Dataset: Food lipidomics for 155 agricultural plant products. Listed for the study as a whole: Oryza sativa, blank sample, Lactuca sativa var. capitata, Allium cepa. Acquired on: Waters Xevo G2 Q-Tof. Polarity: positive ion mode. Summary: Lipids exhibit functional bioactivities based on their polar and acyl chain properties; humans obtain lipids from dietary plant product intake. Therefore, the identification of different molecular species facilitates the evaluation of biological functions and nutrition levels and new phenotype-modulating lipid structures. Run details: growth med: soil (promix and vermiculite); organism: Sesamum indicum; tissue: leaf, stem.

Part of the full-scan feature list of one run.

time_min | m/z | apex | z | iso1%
1.57 | 533.358 | 3.2e2 | - | -
1.57 | 111.091 | 3.1e2 | - | -
1.57 | 183.087 | 2.7e2 | - | -
1.58 | 269.197 | 1.3e3 | - | -
1.58 | 149.025 | 5.0e2 | - | -
1.58 | 144.982 | 4.1e2 | - | -
1.58 | 617.419 | 3.1e2 | - | -
1.59 | 283.227 | 3.7e2 | - | -
1.59 | 633.420 | 4.2e2 | - | -
1.59 | 295.211 | 2.8e2 | - | -
1.59 | 357.201 | 1.6e3 | - | -
1.59 | 353.269 | 1.2e3 | - | -
1.59 | 199.168 | 3.8e2 | - | -
1.59 | 548.342 | 3.1e2 | - | -
1.60 | 183.090 | 2.7e2 | - | -
1.60 | 144.984 | 3.7e2 | - | -
1.60 | 188.953 | 3.0e2 | - | -
1.60 | 455.354 | 2.9e2 | - | -
1.61 | 301.215 | 1.1e3 | - | -
1.61 | 149.931 | 7.4e2 | - | -
1.61 | 489.262 | 6.3e2 | - | -
1.61 | 576.331 | 4.8e2 | - | -
1.61 | 213.183 | 4.0e2 | - | -
1.61 | 620.436 | 2.9e2 | - | -
1.62 | 149.021 | 5.5e2 | - | -
1.62 | 203.055 | 3.0e2 | - | -
1.62 | 619.426 | 4.2e2 | - | -
1.62 | 269.183 | 2.8e2 | - | -
1.63 | 489.268 | 5.6e2 | - | -
1.63 | 532.354 | 5.2e2 | - | -
1.63 | 171.149 | 5.0e2 | - | -
1.63 | 619.433 | 3.3e2 | - | -
1.63 | 325.236 | 3.1e2 | - | -
1.63 | 601.421 | 1.1e3 | - | -
1.64 | 255.204 | 4.4e2 | - | -
1.64 | 111.093 | 3.2e2 | - | -
1.64 | 435.290 | 2.8e2 | - | -
1.64 | 507.293 | 1.1e3 | - | -
1.65 | 147.931 | 1.0e3 | - | -
1.65 | 403.232 | 1.6e3 | - | -
1.65 | 329.161 | 1.1e3 | - | -
1.65 | 599.398 | 6.5e2 | - | -
1.65 | 149.027 | 3.7e2 | - | -
1.65 | 170.125 | 3.7e2 | - | -
1.65 | 169.132 | 2.7e2 | - | -
1.66 | 584.415 | 1.3e3 | - | -
1.66 | 329.157 | 9.1e2 | - | -
1.66 | 183.138 | 3.4e2 | - | -
1.67 | 169.126 | 8.9e2 | - | -
1.68 | 149.930 | 9.6e2 | - | -
1.68 | 437.337 | 5.4e2 | - | -
1.68 | 600.417 | 4.9e2 | - | -
1.68 | 301.219 | 7.3e2 | - | -
1.68 | 217.109 | 3.0e2 | - | -
1.68 | 475.373 | 2.9e2 | - | -
1.69 | 456.363 | 7.8e2 | - | -
1.69 | 329.165 | 5.8e2 | - | -
1.69 | 272.253 | 3.2e2 | - | -
1.69 | 207.157 | 3.2e2 | - | -
1.69 | 335.258 | 5.4e2 | - | -
1.70 | 602.434 | 6.4e2 | - | -
1.70 | 967.696 | 5.7e2 | - | -
1.70 | 840.529 | 4.1e2 | - | -
1.70 | 585.426 | 4.0e2 | - | -
1.70 | 675.441 | 1.3e3 | 1 | 20
1.70 | 504.400 | 4.5e2 | - | -
1.70 | 617.422 | 3.6e2 | - | -
1.71 | 618.423 | 9.1e2 | - | -
1.71 | 181.123 | 7.2e2 | - | -
1.71 | 968.701 | 6.5e2 | - | -
1.71 | 190.954 | 4.8e2 | - | -
1.71 | 538.360 | 4.4e2 | - | -
1.71 | 272.257 | 6.2e2 | - | -
1.71 | 387.226 | 5.7e2 | - | -
1.71 | 249.183 | 4.0e2 | - | -
1.71 | 661.433 | 3.2e2 | - | -
1.72 | 170.129 | 8.6e2 | - | -
1.72 | 945.724 | 5.6e2 | - | -
1.72 | 658.401 | 5.5e2 | - | -
1.72 | 183.143 | 3.1e2 | - | -
1.73 | 491.390 | 1.6e3 | 1 | 26
1.73 | 409.352 | 1.6e3 | - | -
1.73 | 188.958 | 8.5e2 | - | -
1.73 | 283.205 | 3.8e2 | - | -
1.73 | 181.121 | 6.2e2 | - | -
1.73 | 633.385 | 6.0e2 | - | -
1.73 | 658.412 | 5.9e2 | - | -
1.73 | 617.437 | 5.8e2 | - | -
1.73 | 302.296 | 5.3e2 | - | -
1.73 | 428.358 | 4.5e2 | - | -
1.73 | 615.394 | 4.3e2 | - | -
1.73 | 427.362 | 4.2e2 | - | -
1.73 | 601.427 | 1.3e3 | - | -
1.73 | 679.449 | 3.2e2 | - | -
1.74 | 427.351 | 6.2e2 | - | -
1.74 | 189.164 | 3.4e2 | - | -
1.74 | 207.173 | 1.2e3 | - | -
1.74 | 410.353 | 8.6e2 | - | -
1.74 | 967.706 | 8.1e2 | - | -
1.74 | 1036.628 | 3.2e2 | - | -
1.75 | 190.959 | 7.9e2 | - | -
1.75 | 409.335 | 7.6e2 | - | -
1.75 | 147.935 | 6.1e2 | - | -
1.75 | 272.263 | 4.7e2 | - | -
1.75 | 632.382 | 2.8e2 | - | -
1.75 | 456.354 | 1.1e3 | - | -
1.75 | 618.424 | 1.0e3 | - | -
1.75 | 188.960 | 5.6e2 | - | -
1.75 | 856.538 | 5.6e2 | - | -
1.75 | 478.296 | 5.6e2 | - | -
1.75 | 619.413 | 5.2e2 | - | -
1.75 | 538.342 | 4.4e2 | - | -
1.75 | 872.536 | 2.8e2 | - | -
1.76 | 226.159 | 1.1e3 | - | -
1.76 | 633.414 | 9.9e2 | - | -
1.76 | 617.413 | 5.9e2 | - | -
1.76 | 279.235 | 4.4e2 | - | -
1.76 | 839.530 | 3.6e2 | - | -
1.76 | 281.248 | 3.3e2 | - | -
1.76 | 297.241 | 3.0e2 | - | -
1.76 | 496.348 | 9.8e2 | 1 | 21
1.76 | 615.404 | 5.3e2 | - | -
1.76 | 326.371 | 4.5e2 | - | -
1.76 | 199.166 | 4.4e2 | - | -
1.76 | 805.500 | 3.0e2 | - | -
1.76 | 861.508 | 2.7e2 | - | -
1.76 | 205.159 | 1.1e3 | - | -
1.76 | 438.353 | 4.3e2 | - | -
1.77 | 1035.605 | 5.9e2 | - | -
1.77 | 856.548 | 5.8e2 | - | -
1.77 | 478.277 | 3.4e2 | - | -
1.77 | 703.446 | 3.4e2 | - | -
1.77 | 838.539 | 8.2e2 | - | -
1.77 | 199.171 | 4.7e2 | - | -
1.77 | 625.445 | 3.7e2 | - | -
1.77 | 207.177 | 2.8e2 | - | -
1.78 | 599.410 | 9.0e2 | 1 | 31
1.78 | 367.266 | 4.9e2 | - | -
1.78 | 491.397 | 1.0e3 | - | -
1.78 | 174.127 | 5.3e2 | - | -
1.78 | 1345.411 | 4.4e2 | 3 | 188
1.78 | 690.444 | 3.5e2 | - | -
1.78 | 203.054 | 3.2e2 | - | -
1.79 | 420.295 | 1.2e3 | - | -
1.79 | 491.381 | 6.9e2 | - | -
1.79 | 1346.402 | 6.7e2 | 1 | 40
1.79 | 326.235 | 5.1e2 | - | -
1.79 | 857.537 | 4.5e2 | - | -
1.79 | 702.422 | 3.6e2 | - | -
1.79 | 616.412 | 3.0e2 | - | -
1.79 | 583.415 | 1.1e3 | - | -
1.79 | 275.158 | 8.3e2 | - | -
1.79 | 1012.799 | 7.9e2 | - | -
1.79 | 1346.734 | 6.4e2 | - | -
1.79 | 742.482 | 5.1e2 | - | -
1.79 | 309.224 | 4.1e2 | - | -
1.80 | 1009.305 | 1.1e3 | - | -
1.80 | 1014.056 | 8.5e2 | - | -
1.80 | 634.419 | 5.9e2 | - | -
1.80 | 1012.819 | 5.8e2 | - | -
1.80 | 585.433 | 4.7e2 | - | -
1.80 | 1350.736 | 3.2e2 | 3 | 162
1.80 | 1346.072 | 1.4e3 | 1 | 37
1.80 | 489.302 | 5.5e2 | - | -
1.80 | 1346.769 | 3.2e2 | - | -
1.81 | 620.428 | 6.4e2 | - | -
1.81 | 385.256 | 6.0e2 | - | -
1.81 | 617.423 | 5.3e2 | - | -
1.81 | 849.514 | 4.3e2 | - | -
1.81 | 1013.052 | 1.6e3 | 2 | 122
1.81 | 532.355 | 1.5e3 | 1 | 28
1.81 | 574.371 | 8.0e2 | - | -
1.81 | 349.253 | 3.9e2 | - | -
1.82 | 1009.291 | 1.0e3 | - | -
1.82 | 520.330 | 9.2e2 | - | -
1.82 | 601.406 | 6.8e2 | - | -
1.82 | 142.120 | 3.6e2 | - | -
1.82 | 435.295 | 2.8e2 | - | -
1.82 | 583.433 | 5.5e2 | - | -
1.82 | 634.439 | 4.1e2 | - | -
1.82 | 560.339 | 3.5e2 | - | -
1.83 | 615.407 | 5.1e2 | - | -
1.83 | 1014.034 | 3.0e2 | - | -
1.83 | 301.214 | 2.9e2 | - | -
1.83 | 185.118 | 2.7e2 | - | -
1.83 | 600.412 | 7.1e2 | - | -
1.83 | 1010.538 | 5.9e2 | - | -
1.83 | 1346.096 | 4.8e2 | - | -
1.83 | 603.421 | 4.2e2 | - | -
1.83 | 203.054 | 2.9e2 | - | -
1.83 | 170.123 | 2.7e2 | - | -
1.84 | 742.478 | 8.4e2 | - | -
1.84 | 585.422 | 5.4e2 | - | -
1.84 | 468.381 | 3.0e2 | - | -
1.84 | 309.222 | 2.9e2 | - | -
1.84 | 633.442 | 3.0e2 | - | -
1.85 | 149.935 | 3.7e2 | - | -
1.85 | 1017.551 | 3.2e2 | - | -
1.85 | 1013.297 | 8.6e2 | - | -
1.85 | 602.423 | 8.5e2 | - | -
